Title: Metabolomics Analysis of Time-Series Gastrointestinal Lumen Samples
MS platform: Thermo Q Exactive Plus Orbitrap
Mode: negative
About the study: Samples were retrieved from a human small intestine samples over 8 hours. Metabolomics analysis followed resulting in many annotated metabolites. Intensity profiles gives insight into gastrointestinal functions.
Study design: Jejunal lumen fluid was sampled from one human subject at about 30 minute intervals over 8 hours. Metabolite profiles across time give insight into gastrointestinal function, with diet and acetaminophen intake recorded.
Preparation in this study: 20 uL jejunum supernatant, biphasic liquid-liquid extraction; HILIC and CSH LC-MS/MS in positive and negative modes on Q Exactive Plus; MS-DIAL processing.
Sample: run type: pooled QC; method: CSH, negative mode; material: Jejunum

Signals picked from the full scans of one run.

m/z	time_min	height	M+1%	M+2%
655.390	4.91	1.1e5	-	-
450.313	4.91	2.3e5	-	-
493.358	4.91	1.9e5	-	-
619.460	4.91	1.5e5	-	-
171.138	4.91	1.5e5	-	-
496.889	4.91	1.3e5	-	-
290.175	4.91	1.3e5	-	-
127.000	4.92	9.4e5	-	-
344.134	4.92	2.6e5	-	-
197.047	4.92	2.5e5	-	-
227.201	4.92	1.5e5	-	-
213.136	4.92	1.5e5	-	-
426.932	4.92	1.2e5	-	-
186.112	4.92	1.1e5	-	-
305.022	4.93	2.7e5	-	-
126.091	4.93	1.3e5	-	-
477.342	4.93	1.2e5	-	-
373.009	4.94	1.5e5	-	-
381.008	4.94	1.4e5	-	-
501.414	4.95	1.2e5	-	-
470.267	4.95	1.1e5	-	-
212.020	4.95	1.0e6	-	-
639.428	4.95	2.1e5	49	-
196.024	4.95	1.2e5	-	-
586.459	4.96	3.1e5	41	42
791.562	4.97	4.1e5	20	-
915.597	4.97	1.5e5	78	-
334.106	4.97	1.3e5	-	-
1227.743	4.97	1.3e5	44	-
288.908	4.98	2.9e5	13	-
213.019	4.98	1.6e5	-	-
366.992	4.98	1.2e5	-	-
790.559	4.99	5.6e5	-	-
445.220	4.99	4.2e5	15	43
471.383	4.99	1.9e5	-	-
484.328	4.99	1.7e5	-	-
209.933	4.99	1.2e5	-	-
509.350	4.99	1.2e5	-	-
212.926	5.00	2.8e5	-	-
863.564	5.00	2.5e5	-	-
